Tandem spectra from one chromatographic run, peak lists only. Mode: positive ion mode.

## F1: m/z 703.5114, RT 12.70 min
strong (>30%): 703.5109 184.0702
medium (5-30%): 591.3811 185.0744 479.2547 639.4830 592.3806 480.2562 181.0442 183.8039 462.3040 160.1838 592.2075 173.1289 369.9487 429.0812 701.6482
weak (<5%): 306.1783

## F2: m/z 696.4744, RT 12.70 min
strong (>30%): 560.5016 253.0662 561.5022 181.0461 694.6390 209.0778 327.1457
medium (5-30%): 254.0752 207.0600 562.5016 235.0553 163.0752 236.0646 260.8526 167.0621 182.0548 225.0778 298.9703

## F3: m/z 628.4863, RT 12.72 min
strong (>30%): 560.5011 561.5054
medium (5-30%): 560.5665 562.5192 85.0943 90.9711 254.0428 129.1558 183.8226 226.8795 87.0401 520.3759 369.3446 625.5356 213.0067 265.1726 355.2728 424.4117

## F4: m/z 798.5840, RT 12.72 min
strong (>30%): 798.5848
medium (5-30%): 560.4995 265.2794 349.1431 659.6538 218.9167 96.9187 341.3570 348.1446 793.5457 101.0664 392.2885 218.0293 754.5348 549.2024 82.9388 159.0761 258.1305

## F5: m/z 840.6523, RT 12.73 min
strong (>30%): 297.0965 279.0842 235.0918 207.1004 298.0973
medium (5-30%): 297.1364 135.0066 391.2065 785.6024 280.0823 781.5656 783.5922 156.1212 214.1078 290.1586 337.1423 409.2171 189.0833

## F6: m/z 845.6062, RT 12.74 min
strong (>30%): 845.6057
medium (5-30%): 279.0811 297.0948 298.0956 843.6512 842.6517 785.5839 780.5562 733.4863 560.4971
weak (<5%): 619.5335 262.0763 299.1021 331.2103 828.6826 134.0999 217.0823 786.5829

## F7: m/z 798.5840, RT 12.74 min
strong (>30%): 798.5784 560.4943
medium (5-30%): 253.0640 184.0650 561.5332 235.0538 345.2007 359.8651 292.1125 109.0585 710.7903 757.5220 309.1346 226.1755 216.9174 309.1801 190.0195 299.6903

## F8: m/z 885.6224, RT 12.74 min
strong (>30%): 885.6129 307.0749 325.0875
medium (5-30%): 772.4979 496.8828 375.1564 401.1604 275.0843 523.3213 226.9445 824.5873 280.0937 283.0132 335.3076 226.9655 117.0732 374.1568 399.1641

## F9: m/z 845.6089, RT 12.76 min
strong (>30%): 845.6051
medium (5-30%): 297.0979 280.0912 843.6666 842.6389 780.5369 733.4787 785.5891 781.5875 273.2114 143.0834 197.0960 235.0899 251.0838 298.0947 101.0680 323.1558
weak (<5%): 115.0706

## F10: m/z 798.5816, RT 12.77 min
strong (>30%): 798.5812
medium (5-30%): 560.5005 348.1412 184.0710 253.0604 258.1411 686.4644 524.8003 190.0707 353.1576 86.0872 156.8120 209.0812 739.6388 760.4411 146.9834 349.1550 330.1295

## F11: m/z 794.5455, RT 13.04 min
strong (>30%): 663.4509 607.3849 130.0949 551.3245 608.3912
medium (5-30%): 130.1555 664.4503 131.0983 86.0919 495.2645 791.5377 136.0819 132.0961 591.5322 609.3975 790.5184 665.4662 441.2417

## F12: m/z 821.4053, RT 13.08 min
strong (>30%): 685.4346 686.4360 156.1325 141.0909
medium (5-30%): 163.0987 154.0970 160.0780 156.1081 100.0734 159.0908 819.6434 104.1026 211.0930 158.1232 184.0674 639.5240 203.1200 267.1705

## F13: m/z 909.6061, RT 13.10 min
strong (>30%): 247.1627 124.0826
medium (5-30%): 249.1464 738.5001 248.1698 141.8425 781.5546 126.1033 461.0870 854.5829 339.2874 246.0918 597.5048 207.9905 783.5663 207.1313 215.8385 208.0249

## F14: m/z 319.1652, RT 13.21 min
strong (>30%): 319.1634
medium (5-30%): 213.1104 238.1137 214.1108 261.1165 262.1138 278.1391 237.1143 212.1098 302.1401 94.0594 173.0952 216.0909 171.0923 203.8977 189.1603 110.0663 221.0844

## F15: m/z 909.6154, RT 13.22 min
strong (>30%): 247.1636 124.0827
medium (5-30%): 286.9893 248.1675 283.0157 907.5223 433.8018 725.5503 119.8391 853.6730 839.7094 158.9612 605.5334 98.9197 244.1883
weak (<5%): 627.5342 205.0292 246.9734

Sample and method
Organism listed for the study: Homo sapiens
Mass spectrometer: maXis
Preparation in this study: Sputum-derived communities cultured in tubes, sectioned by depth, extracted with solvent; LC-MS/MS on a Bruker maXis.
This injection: material: sputum culture section
Title: 3D WinCF Tubes
Keywords: cystic fibrosis
